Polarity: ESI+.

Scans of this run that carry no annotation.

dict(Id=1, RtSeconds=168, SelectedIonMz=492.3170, mz=[71.059, 137.074, 138.075, 147.058, 308.130, 350.239, 378.234, 492.318], intensity=[4, 84, 6, 4, 14, 5, 9, 100])

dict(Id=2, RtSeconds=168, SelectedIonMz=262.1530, mz=[91.058, 130.067, 146.102, 173.089, 186.098, 187.103, 203.136, 206.085, 232.105, 246.120, 247.124, 262.151], intensity=[7, 7, 6, 5, 13, 13, 18, 8, 19, 100, 32, 31])

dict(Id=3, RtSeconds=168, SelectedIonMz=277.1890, mz=[105.076, 123.049, 132.909, 133.916, 136.900, 149.912, 150.916, 151.925, 163.081, 164.081, 167.924, 178.040, 179.114, 180.116, 180.927, 219.148, 235.179, 236.182], intensity=[16, 20, 84, 100, 9, 86, 51, 43, 9, 11, 61, 9, 88, 17, 15, 19, 84, 14])

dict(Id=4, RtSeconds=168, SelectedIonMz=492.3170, mz=[137.074, 137.160, 138.077, 147.058, 152.033, 248.112, 249.093, 290.120, 308.115, 308.134, 350.239, 378.238, 492.318], intensity=[60, 3, 4, 3, 2, 3, 4, 12, 3, 11, 7, 12, 100])

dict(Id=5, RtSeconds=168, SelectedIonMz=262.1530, mz=[91.059, 103.059, 117.061, 129.074, 133.919, 147.075, 150.186, 157.081, 186.097, 187.105, 188.097, 188.112, 203.134, 232.104, 246.121, 247.126, 248.131, 262.151], intensity=[8, 8, 6, 4, 6, 5, 6, 9, 8, 22, 5, 5, 16, 19, 100, 37, 9, 38])

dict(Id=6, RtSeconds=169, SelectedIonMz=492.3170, mz=[74.063, 120.083, 137.074, 138.076, 194.048, 248.108, 249.092, 290.122, 308.118, 308.145, 350.239, 378.239, 456.280, 492.318], intensity=[4, 4, 64, 3, 6, 6, 6, 3, 4, 5, 8, 13, 4, 100])

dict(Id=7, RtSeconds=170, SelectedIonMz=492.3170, mz=[105.072, 107.084, 135.084, 137.074, 138.073, 211.129, 243.075, 252.102, 280.150, 290.118, 291.125, 308.129, 320.010, 350.236, 351.253, 378.239, 379.233, 492.316], intensity=[4, 4, 4, 53, 16, 4, 3, 5, 6, 19, 4, 11, 7, 7, 6, 17, 12, 100])

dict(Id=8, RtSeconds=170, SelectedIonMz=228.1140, mz=[71.931, 79.059, 84.046, 91.059, 92.062, 100.965, 102.957, 112.024, 126.005, 128.065, 130.867, 132.902, 135.100, 136.093, 140.034, 145.078, 167.080, 172.184], intensity=[14, 36, 8, 73, 100, 8, 9, 9, 10, 9, 7, 9, 14, 9, 7, 7, 8, 8])

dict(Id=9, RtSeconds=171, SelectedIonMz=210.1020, mz=[70.074, 78.988, 91.058, 98.073, 121.081, 122.089, 123.091, 126.002, 140.020, 140.057, 140.981, 141.054, 153.078, 154.035, 165.078, 167.067, 179.099, 197.077], intensity=[12, 23, 15, 11, 54, 100, 15, 15, 22, 11, 12, 14, 13, 24, 14, 21, 12, 21])

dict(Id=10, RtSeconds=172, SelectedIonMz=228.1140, mz=[78.038, 79.057, 91.056, 92.058, 94.069, 103.058, 107.048, 112.025, 128.051, 135.099, 136.106, 140.023, 141.078, 145.069, 145.936, 147.056, 154.035, 202.089], intensity=[8, 16, 41, 14, 20, 30, 12, 18, 7, 56, 100, 9, 9, 7, 20, 16, 15, 13])

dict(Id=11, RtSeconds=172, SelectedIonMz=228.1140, mz=[79.056, 91.060, 94.070, 98.010, 100.936, 104.064, 106.065, 107.051, 107.059, 121.079, 135.097, 136.102, 141.076, 144.897, 154.027, 154.038, 154.063, 167.077], intensity=[11, 78, 29, 13, 18, 12, 17, 13, 11, 13, 82, 100, 15, 13, 44, 13, 17, 11])

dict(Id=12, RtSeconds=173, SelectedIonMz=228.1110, mz=[82.072, 91.060, 94.071, 100.959, 103.063, 105.080, 107.049, 108.088, 117.076, 127.057, 129.902, 130.064, 135.096, 136.105, 142.077, 144.071, 165.073, 168.088], intensity=[10, 11, 32, 15, 12, 12, 19, 12, 8, 30, 16, 12, 38, 100, 8, 32, 10, 10])

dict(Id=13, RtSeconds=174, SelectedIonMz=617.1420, mz=[149.033, 170.017, 171.014, 172.014, 193.050, 225.166, 237.082, 237.099, 254.014, 281.075, 281.120, 348.058, 364.148, 385.100, 392.140, 393.145, 394.138, 545.743], intensity=[7, 100, 10, 26, 14, 7, 26, 10, 10, 10, 24, 8, 6, 11, 48, 28, 13, 11])

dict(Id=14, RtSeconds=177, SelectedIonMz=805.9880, mz=[84.050, 84.085, 102.059, 136.082, 154.130, 183.155, 199.151, 282.285, 343.127, 580.362, 600.325, 600.831, 601.342, 644.359, 710.960, 725.356, 796.980, 805.990], intensity=[56, 25, 84, 50, 100, 34, 86, 25, 20, 29, 38, 40, 17, 21, 24, 19, 20, 71])

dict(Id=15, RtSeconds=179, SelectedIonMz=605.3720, mz=[100.112, 156.091, 193.078, 204.104, 210.153, 286.189, 290.181, 380.271, 381.268, 382.249, 383.252, 384.255, 424.257, 426.261, 513.288, 587.361, 588.371, 605.367], intensity=[6, 6, 7, 9, 9, 5, 15, 21, 6, 100, 35, 11, 22, 7, 6, 21, 9, 51])

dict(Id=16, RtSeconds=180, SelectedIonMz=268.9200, mz=[91.059, 105.071, 119.062, 122.103, 125.034, 132.095, 135.963, 140.054, 143.022, 163.093, 166.084, 170.103, 172.122, 185.152, 207.111, 208.105, 208.131, 210.123], intensity=[94, 24, 24, 40, 22, 25, 22, 38, 58, 100, 33, 23, 29, 23, 26, 25, 23, 34])

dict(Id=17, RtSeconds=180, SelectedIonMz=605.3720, mz=[290.183, 381.234, 382.246, 383.250, 384.257, 424.258, 425.261, 495.295, 587.365, 605.370], intensity=[21, 5, 100, 15, 5, 10, 10, 5, 4, 18])

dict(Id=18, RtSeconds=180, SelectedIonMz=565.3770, mz=[70.067, 93.072, 94.073, 105.075, 119.089, 136.116, 145.107, 155.091, 157.108, 169.107, 174.097, 182.128, 183.124, 197.096, 211.118, 225.170, 252.144, 253.169], intensity=[43, 46, 63, 55, 56, 86, 62, 43, 78, 44, 64, 53, 63, 46, 71, 76, 40, 100])

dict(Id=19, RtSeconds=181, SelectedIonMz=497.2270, mz=[82.074, 130.062, 138.062, 144.047, 148.091, 149.114, 159.127, 184.125, 225.082, 246.147, 268.109, 277.163, 382.252, 390.064, 396.795, 474.103, 476.559, 497.226], intensity=[11, 9, 7, 13, 7, 10, 7, 7, 8, 7, 11, 7, 10, 13, 12, 9, 8, 100])

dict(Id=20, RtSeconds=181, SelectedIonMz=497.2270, mz=[121.161, 124.086, 134.101, 135.085, 147.061, 164.107, 182.085, 195.090, 249.107, 284.946, 299.211, 323.182, 332.185, 366.153, 386.899, 410.246, 437.195, 497.224], intensity=[32, 12, 21, 11, 8, 6, 11, 6, 7, 7, 15, 7, 16, 7, 11, 9, 9, 100])

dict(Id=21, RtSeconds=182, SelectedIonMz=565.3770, mz=[94.069, 105.073, 108.085, 119.088, 136.117, 143.091, 145.105, 147.123, 157.109, 158.109, 164.110, 169.105, 174.096, 182.122, 183.124, 211.155, 235.159, 253.165], intensity=[29, 42, 55, 26, 55, 35, 28, 25, 43, 25, 31, 28, 30, 100, 80, 32, 26, 44])

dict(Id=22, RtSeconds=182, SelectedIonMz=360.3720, mz=[91.058, 92.061, 268.311, 269.306, 360.377], intensity=[100, 4, 46, 11, 4])

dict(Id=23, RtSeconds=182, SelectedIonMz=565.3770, mz=[91.060, 105.074, 119.091, 131.090, 135.085, 136.119, 143.090, 145.105, 157.107, 160.080, 169.104, 182.123, 183.124, 195.122, 211.158, 212.117, 226.125, 253.169], intensity=[36, 46, 49, 48, 55, 47, 68, 37, 61, 35, 35, 100, 86, 61, 46, 52, 34, 59])

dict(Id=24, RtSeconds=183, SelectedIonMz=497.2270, mz=[122.040, 155.086, 160.033, 163.144, 234.181, 239.122, 241.165, 245.085, 259.094, 271.181, 291.007, 327.123, 363.061, 376.070, 390.072, 391.069, 416.100, 497.225], intensity=[10, 8, 6, 9, 7, 4, 7, 4, 5, 5, 5, 12, 12, 5, 8, 4, 4, 100])

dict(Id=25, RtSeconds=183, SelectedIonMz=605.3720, mz=[93.071, 139.071, 153.042, 161.093, 204.107, 205.107, 277.163, 290.179, 378.241, 380.270, 382.246, 383.253, 384.257, 424.267, 505.028, 513.304, 587.371, 605.371], intensity=[5, 4, 10, 5, 5, 5, 4, 5, 5, 8, 100, 23, 10, 7, 5, 5, 11, 26])

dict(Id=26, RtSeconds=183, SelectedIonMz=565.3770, mz=[70.069, 105.074, 108.086, 119.090, 131.089, 135.083, 136.116, 143.090, 147.123, 157.109, 164.115, 169.101, 182.122, 183.123, 211.118, 211.153, 212.119, 225.168], intensity=[34, 39, 36, 31, 35, 28, 38, 29, 23, 28, 32, 22, 100, 48, 26, 45, 25, 32])

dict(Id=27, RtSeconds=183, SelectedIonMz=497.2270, mz=[70.071, 96.084, 105.978, 114.099, 123.093, 129.069, 140.083, 164.060, 197.007, 218.144, 221.092, 224.265, 244.104, 285.248, 297.066, 307.016, 350.839, 497.228], intensity=[6, 5, 6, 3, 3, 3, 3, 12, 3, 7, 4, 4, 7, 8, 4, 5, 3, 100])

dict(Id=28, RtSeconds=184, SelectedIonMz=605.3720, mz=[107.089, 150.094, 173.106, 204.100, 208.127, 252.242, 262.126, 279.158, 310.178, 335.208, 380.271, 382.248, 383.250, 396.264, 513.300, 544.391, 587.353, 605.366], intensity=[7, 8, 5, 8, 6, 9, 8, 5, 6, 6, 11, 100, 13, 7, 11, 6, 19, 35])

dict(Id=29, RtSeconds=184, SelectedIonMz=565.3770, mz=[91.060, 109.103, 119.092, 122.066, 131.092, 135.086, 145.110, 157.110, 160.084, 181.108, 182.124, 195.124, 209.139, 211.120, 211.160, 237.131, 253.165, 280.155], intensity=[35, 42, 40, 34, 71, 100, 45, 43, 31, 30, 94, 39, 36, 38, 49, 36, 44, 30])

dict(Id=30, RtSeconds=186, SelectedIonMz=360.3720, mz=[91.059, 136.069, 162.087, 220.977, 268.306, 269.315, 360.373], intensity=[100, 4, 4, 6, 30, 10, 4])

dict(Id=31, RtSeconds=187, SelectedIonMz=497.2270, mz=[91.059, 121.070, 121.099, 132.047, 147.984, 151.156, 154.121, 157.066, 160.078, 172.096, 178.155, 298.682, 320.198, 328.214, 352.224, 357.818, 453.344, 497.226], intensity=[7, 6, 6, 6, 6, 7, 5, 6, 5, 17, 7, 9, 5, 9, 5, 7, 8, 100])

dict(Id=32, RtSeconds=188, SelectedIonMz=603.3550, mz=[122.105, 161.105, 204.105, 231.096, 288.163, 288.177, 309.192, 357.214, 373.217, 380.231, 380.786, 382.242, 387.739, 493.263, 496.705, 511.291, 530.260, 586.367], intensity=[17, 9, 38, 11, 10, 13, 15, 11, 10, 100, 25, 26, 12, 9, 15, 23, 12, 10])

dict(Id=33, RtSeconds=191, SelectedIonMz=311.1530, mz=[83.053, 95.088, 111.047, 121.106, 139.118, 140.020, 167.113, 192.877, 193.883, 209.881, 210.884, 211.880, 212.880, 227.892, 228.887, 228.902, 229.897, 265.188], intensity=[11, 15, 14, 8, 15, 11, 34, 13, 9, 100, 90, 49, 11, 35, 11, 8, 10, 7])

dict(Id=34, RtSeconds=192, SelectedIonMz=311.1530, mz=[83.052, 93.072, 111.045, 119.036, 126.004, 139.116, 167.113, 184.089, 209.123, 209.880, 210.104, 210.882, 211.880, 227.893, 228.896, 229.887, 265.180, 286.931], intensity=[8, 7, 13, 6, 6, 13, 44, 13, 11, 100, 6, 85, 23, 15, 18, 10, 8, 9])

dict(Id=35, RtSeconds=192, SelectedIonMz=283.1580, mz=[103.059, 109.094, 116.068, 119.089, 129.075, 136.114, 140.020, 141.027, 141.077, 142.129, 143.131, 156.139, 180.925, 195.095, 198.939, 206.143, 210.102, 226.934], intensity=[12, 14, 12, 13, 17, 20, 17, 12, 14, 22, 12, 19, 14, 13, 100, 19, 15, 19])

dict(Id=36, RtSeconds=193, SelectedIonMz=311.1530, mz=[83.055, 93.069, 111.050, 126.008, 139.117, 140.021, 149.101, 153.062, 167.114, 168.115, 209.879, 210.884, 211.883, 212.883, 227.890, 228.894, 229.891, 252.904], intensity=[5, 8, 9, 5, 8, 6, 8, 5, 25, 6, 100, 74, 39, 8, 14, 24, 7, 5])

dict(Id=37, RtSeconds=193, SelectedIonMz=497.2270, mz=[91.058, 119.092, 134.058, 135.086, 136.085, 145.070, 157.074, 170.916, 173.100, 184.074, 185.144, 209.127, 230.052, 240.242, 291.214, 293.158, 360.300, 423.188], intensity=[18, 26, 16, 100, 21, 23, 22, 15, 42, 12, 14, 65, 14, 15, 18, 23, 13, 29])

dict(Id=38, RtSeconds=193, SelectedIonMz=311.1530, mz=[83.050, 126.001, 139.117, 167.114, 209.880, 210.884, 211.881, 212.879, 227.892, 228.894, 229.893, 265.188], intensity=[8, 5, 9, 19, 100, 61, 36, 7, 17, 19, 9, 6])

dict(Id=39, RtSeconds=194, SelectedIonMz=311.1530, mz=[119.089, 121.036, 121.107, 140.025, 167.109, 192.873, 209.125, 209.882, 210.883, 210.934, 211.882, 212.879, 227.891, 228.892, 229.892, 245.897, 256.113], intensity=[5, 5, 5, 5, 4, 7, 5, 100, 65, 7, 31, 13, 35, 16, 8, 5, 5])

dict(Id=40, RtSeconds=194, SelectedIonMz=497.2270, mz=[107.052, 114.099, 127.060, 135.085, 136.087, 136.098, 152.074, 173.102, 174.106, 185.070, 209.129, 245.111, 286.248, 305.157, 372.154, 423.210, 424.195, 437.188], intensity=[8, 7, 10, 100, 21, 8, 13, 62, 7, 4, 19, 6, 8, 8, 5, 6, 7, 6])

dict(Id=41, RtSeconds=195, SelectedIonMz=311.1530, mz=[95.092, 139.119, 167.069, 192.878, 209.881, 210.881, 211.880, 227.891, 228.891, 246.906, 251.905], intensity=[6, 9, 6, 7, 100, 72, 36, 27, 16, 5, 5])

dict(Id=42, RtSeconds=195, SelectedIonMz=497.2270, mz=[135.085, 136.088, 145.076, 159.089, 173.101, 195.058, 198.157, 209.127, 266.147, 284.258, 308.118, 327.165, 342.196, 368.135, 376.074, 422.150, 437.201, 497.232], intensity=[100, 9, 6, 5, 48, 9, 6, 12, 8, 6, 5, 5, 4, 4, 6, 5, 28, 19])

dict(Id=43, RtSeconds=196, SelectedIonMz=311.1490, mz=[121.109, 167.069, 195.085, 198.936, 209.881, 210.103, 210.882, 211.882, 212.880, 227.889, 228.894, 229.887], intensity=[5, 5, 4, 4, 100, 5, 71, 25, 6, 23, 15, 11])

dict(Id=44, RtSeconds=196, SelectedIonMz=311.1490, mz=[91.060, 125.999, 140.053, 167.068, 185.074, 192.876, 193.877, 209.881, 210.882, 210.947, 211.881, 211.896, 227.892, 228.893, 229.893, 230.901, 245.900, 266.145], intensity=[5, 5, 10, 28, 8, 7, 9, 98, 100, 6, 30, 9, 37, 30, 21, 5, 6, 6])

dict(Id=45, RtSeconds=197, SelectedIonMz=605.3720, mz=[152.084, 204.104, 270.195, 273.176, 290.173, 290.190, 315.105, 322.876, 364.237, 380.261, 382.246, 383.242, 402.769, 424.246, 442.308, 513.300, 538.090, 605.369], intensity=[22, 27, 7, 11, 18, 12, 6, 8, 10, 10, 100, 10, 6, 10, 8, 13, 26, 30])

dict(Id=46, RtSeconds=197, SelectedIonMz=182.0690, mz=[59.924, 59.932, 79.037, 79.989, 89.044, 92.057, 94.071, 98.960, 102.042, 115.053, 121.085, 128.068, 129.063, 141.074, 146.071, 149.075, 167.064, 167.076], intensity=[19, 17, 34, 17, 27, 34, 35, 31, 20, 100, 19, 22, 19, 34, 26, 24, 19, 19])

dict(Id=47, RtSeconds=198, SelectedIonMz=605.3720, mz=[111.046, 169.109, 192.819, 200.123, 204.106, 239.154, 276.173, 276.195, 286.193, 290.181, 382.248, 383.244, 424.263, 425.260, 460.290, 475.420, 589.362, 605.376], intensity=[5, 9, 5, 6, 27, 5, 6, 8, 9, 19, 100, 42, 12, 6, 7, 5, 7, 37])

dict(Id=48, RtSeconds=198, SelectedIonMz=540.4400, mz=[81.075, 102.095, 103.099, 123.123, 283.271, 284.275, 340.331, 341.336], intensity=[7, 29, 4, 9, 100, 12, 49, 12])

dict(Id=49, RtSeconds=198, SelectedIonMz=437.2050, mz=[107.056, 108.092, 109.032, 117.066, 120.087, 150.087, 153.916, 160.083, 169.991, 181.139, 211.074, 223.120, 225.108, 303.122, 333.157, 347.849, 360.042, 437.209], intensity=[2, 3, 4, 3, 2, 3, 3, 3, 4, 4, 3, 2, 2, 11, 3, 3, 3, 100])

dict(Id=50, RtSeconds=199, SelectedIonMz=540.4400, mz=[81.075, 102.096, 123.122, 283.271, 284.276, 340.332, 341.336], intensity=[4, 41, 11, 100, 22, 52, 13])

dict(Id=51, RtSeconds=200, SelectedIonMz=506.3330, mz=[133.109, 136.091, 137.071, 152.038, 199.158, 229.878, 262.249, 266.118, 285.788, 290.119, 290.146, 308.131, 309.143, 410.803, 425.804, 447.147, 471.314, 506.336], intensity=[2, 4, 36, 4, 2, 3, 4, 11, 3, 11, 2, 14, 3, 3, 3, 2, 3, 100])

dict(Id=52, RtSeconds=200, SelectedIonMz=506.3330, mz=[126.093, 137.075, 138.075, 150.059, 160.111, 209.872, 268.050, 269.802, 289.905, 290.127, 308.134, 366.183, 390.784, 392.255, 393.273, 394.237, 407.785, 506.334], intensity=[3, 56, 7, 3, 3, 3, 10, 5, 4, 12, 8, 3, 10, 7, 3, 4, 4, 100])

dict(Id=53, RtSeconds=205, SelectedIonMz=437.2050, mz=[93.072, 98.988, 103.061, 105.075, 123.986, 135.098, 143.085, 168.912, 184.126, 199.149, 253.174, 275.177, 303.127, 362.184, 375.760, 422.112, 424.160, 437.202], intensity=[6, 4, 5, 4, 6, 5, 5, 4, 15, 6, 5, 7, 6, 5, 10, 5, 4, 100])

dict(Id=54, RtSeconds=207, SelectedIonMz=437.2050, mz=[77.046, 131.092, 133.110, 136.077, 137.006, 195.154, 216.127, 228.122, 237.140, 264.246, 269.808, 270.002, 277.250, 294.948, 304.139, 331.291, 366.268, 437.202], intensity=[7, 8, 13, 34, 6, 11, 7, 9, 12, 8, 6, 9, 7, 9, 14, 7, 7, 100])

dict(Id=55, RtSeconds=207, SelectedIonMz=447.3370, mz=[81.072, 91.059, 93.073, 105.074, 107.088, 119.088, 131.091, 133.106, 141.074, 143.092, 145.107, 157.109, 159.122, 169.108, 183.122, 185.137, 197.139, 365.829], intensity=[27, 100, 39, 80, 31, 60, 67, 27, 24, 53, 73, 37, 50, 50, 31, 47, 29, 28])

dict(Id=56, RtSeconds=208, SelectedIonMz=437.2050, mz=[107.051, 110.073, 112.039, 119.065, 129.075, 144.082, 163.099, 165.103, 169.091, 212.033, 274.179, 276.102, 331.318, 347.190, 350.819, 360.097, 421.289, 437.205], intensity=[6, 6, 6, 19, 6, 6, 6, 11, 6, 14, 6, 6, 11, 6, 6, 6, 6, 100])

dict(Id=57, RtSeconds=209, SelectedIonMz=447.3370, mz=[79.061, 95.090, 105.073, 107.090, 119.090, 121.108, 133.107, 145.107, 146.110, 155.094, 157.108, 159.121, 171.123, 183.120, 185.139, 197.140, 199.153, 347.817], intensity=[59, 41, 87, 48, 58, 40, 72, 38, 51, 77, 48, 43, 49, 92, 100, 55, 82, 50])

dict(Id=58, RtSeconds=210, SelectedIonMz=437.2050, mz=[75.028, 86.103, 93.071, 103.058, 122.868, 138.096, 140.110, 142.125, 172.118, 186.131, 199.110, 228.159, 231.170, 233.158, 332.097, 334.185, 423.162, 437.210], intensity=[6, 5, 5, 4, 14, 5, 4, 4, 5, 5, 4, 5, 5, 16, 4, 4, 6, 100])

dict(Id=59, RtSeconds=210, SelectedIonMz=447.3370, mz=[93.074, 105.076, 119.091, 131.091, 133.107, 135.121, 143.090, 145.107, 156.095, 157.104, 159.123, 171.122, 183.123, 187.155, 195.125, 237.168, 295.244, 347.826], intensity=[41, 35, 35, 46, 29, 30, 50, 100, 35, 27, 31, 67, 38, 27, 41, 54, 45, 28])

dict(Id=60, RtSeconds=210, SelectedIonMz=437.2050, mz=[135.087, 138.097, 152.024, 155.084, 163.113, 231.104, 267.926, 279.176, 294.802, 303.100, 303.132, 304.131, 352.104, 376.114, 376.244, 378.080, 396.861, 437.202], intensity=[3, 3, 6, 7, 3, 3, 4, 3, 3, 3, 18, 3, 3, 3, 3, 6, 3, 100])

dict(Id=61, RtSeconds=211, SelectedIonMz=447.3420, mz=[81.074, 93.074, 95.089, 105.075, 107.093, 119.092, 131.093, 133.110, 143.091, 144.091, 145.109, 147.124, 169.103, 171.122, 181.103, 185.138, 195.124, 347.829], intensity=[34, 50, 48, 100, 49, 43, 82, 44, 46, 28, 65, 40, 70, 40, 42, 39, 34, 76])

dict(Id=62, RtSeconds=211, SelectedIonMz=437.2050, mz=[81.070, 121.108, 148.998, 150.093, 151.136, 152.117, 167.075, 211.015, 216.086, 219.115, 220.175, 252.056, 303.130, 338.813, 377.242, 400.168, 424.067, 437.207], intensity=[3, 5, 3, 5, 17, 3, 4, 3, 3, 3, 3, 4, 15, 4, 14, 4, 3, 100])

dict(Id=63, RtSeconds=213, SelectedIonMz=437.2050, mz=[89.065, 98.064, 120.085, 122.101, 128.076, 131.081, 136.083, 138.007, 161.129, 165.064, 262.278, 283.112, 290.157, 303.120, 314.123, 335.163, 337.169, 437.204], intensity=[8, 10, 7, 7, 7, 7, 8, 7, 7, 7, 14, 10, 7, 7, 7, 7, 7, 100])

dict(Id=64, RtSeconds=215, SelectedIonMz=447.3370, mz=[91.059, 95.090, 105.075, 117.074, 119.091, 129.074, 131.090, 133.109, 143.091, 145.107, 147.122, 155.089, 157.107, 159.126, 183.124, 209.140, 211.156, 237.173], intensity=[29, 46, 100, 32, 39, 35, 48, 37, 40, 69, 33, 53, 29, 32, 65, 24, 26, 29])

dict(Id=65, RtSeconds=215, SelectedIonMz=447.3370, mz=[91.058, 93.073, 95.089, 105.076, 119.092, 131.090, 133.106, 143.091, 145.105, 157.106, 169.111, 171.122, 183.122, 185.136, 199.154, 209.143, 211.153, 347.826], intensity=[49, 60, 30, 51, 46, 42, 43, 54, 100, 24, 25, 23, 44, 27, 35, 30, 26, 28])

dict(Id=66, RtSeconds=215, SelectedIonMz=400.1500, mz=[67.053, 93.077, 98.014, 133.036, 141.981, 147.132, 171.112, 174.027, 175.045, 181.136, 182.002, 200.114, 209.134, 219.179, 267.108, 268.109, 269.106, 296.306], intensity=[5, 5, 5, 5, 35, 5, 9, 5, 5, 21, 6, 6, 13, 21, 100, 10, 7, 13])

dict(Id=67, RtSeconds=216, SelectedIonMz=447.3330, mz=[93.074, 105.074, 107.092, 117.075, 119.089, 128.063, 131.090, 143.090, 145.101, 157.110, 158.102, 159.121, 169.107, 183.124, 185.141, 187.149, 197.141, 347.831], intensity=[72, 89, 23, 27, 51, 29, 47, 41, 100, 41, 23, 37, 27, 29, 26, 27, 30, 29])

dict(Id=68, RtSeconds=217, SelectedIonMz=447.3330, mz=[79.058, 91.057, 93.074, 95.090, 105.074, 107.089, 109.106, 121.108, 131.092, 143.089, 145.106, 157.107, 159.122, 161.137, 173.141, 183.118, 211.152, 235.164], intensity=[82, 56, 72, 51, 87, 51, 29, 29, 92, 62, 100, 35, 36, 34, 34, 41, 40, 41])

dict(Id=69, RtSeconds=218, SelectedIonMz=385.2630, mz=[74.061, 81.073, 91.055, 95.086, 120.087, 127.064, 151.101, 164.102, 253.070, 260.914, 269.852, 270.861, 287.860, 288.872, 289.850, 289.866, 290.848, 302.043], intensity=[13, 13, 26, 14, 9, 15, 9, 10, 11, 24, 24, 17, 100, 13, 14, 11, 9, 14])

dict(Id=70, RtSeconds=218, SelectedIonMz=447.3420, mz=[91.059, 93.074, 105.077, 107.092, 119.091, 121.107, 131.090, 133.105, 143.092, 145.107, 155.094, 157.107, 171.117, 183.123, 195.124, 199.154, 209.142, 347.827], intensity=[47, 72, 38, 40, 59, 27, 51, 57, 30, 100, 34, 81, 35, 48, 41, 44, 34, 30])

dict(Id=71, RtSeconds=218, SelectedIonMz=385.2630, mz=[95.089, 107.092, 117.077, 130.056, 137.018, 149.982, 159.103, 180.090, 181.110, 182.084, 199.137, 241.151, 252.844, 269.861, 287.860, 288.867, 305.865, 326.969], intensity=[12, 8, 5, 7, 7, 7, 5, 5, 39, 5, 5, 5, 5, 11, 100, 7, 5, 7])

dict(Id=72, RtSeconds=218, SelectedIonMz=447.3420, mz=[77.042, 91.059, 93.075, 95.091, 105.076, 119.090, 121.110, 129.075, 131.090, 133.104, 142.082, 143.093, 145.107, 159.119, 171.124, 185.145, 197.138, 347.825], intensity=[34, 40, 64, 30, 99, 46, 35, 31, 54, 75, 31, 52, 100, 49, 54, 43, 53, 66])

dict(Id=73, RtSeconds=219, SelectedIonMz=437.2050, mz=[119.092, 120.083, 128.060, 143.081, 146.100, 147.078, 176.028, 181.121, 183.128, 212.065, 241.076, 274.164, 287.974, 303.130, 306.207, 314.804, 318.817, 437.205], intensity=[5, 9, 9, 5, 4, 7, 5, 8, 7, 3, 3, 3, 3, 22, 3, 3, 5, 100])

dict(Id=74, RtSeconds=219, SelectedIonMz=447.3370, mz=[81.073, 91.059, 93.072, 95.091, 105.075, 107.090, 119.091, 133.108, 145.108, 155.091, 157.105, 159.117, 171.123, 173.137, 183.120, 195.123, 211.156, 347.829], intensity=[48, 77, 78, 48, 53, 100, 55, 69, 68, 79, 65, 71, 56, 46, 51, 46, 59, 52])
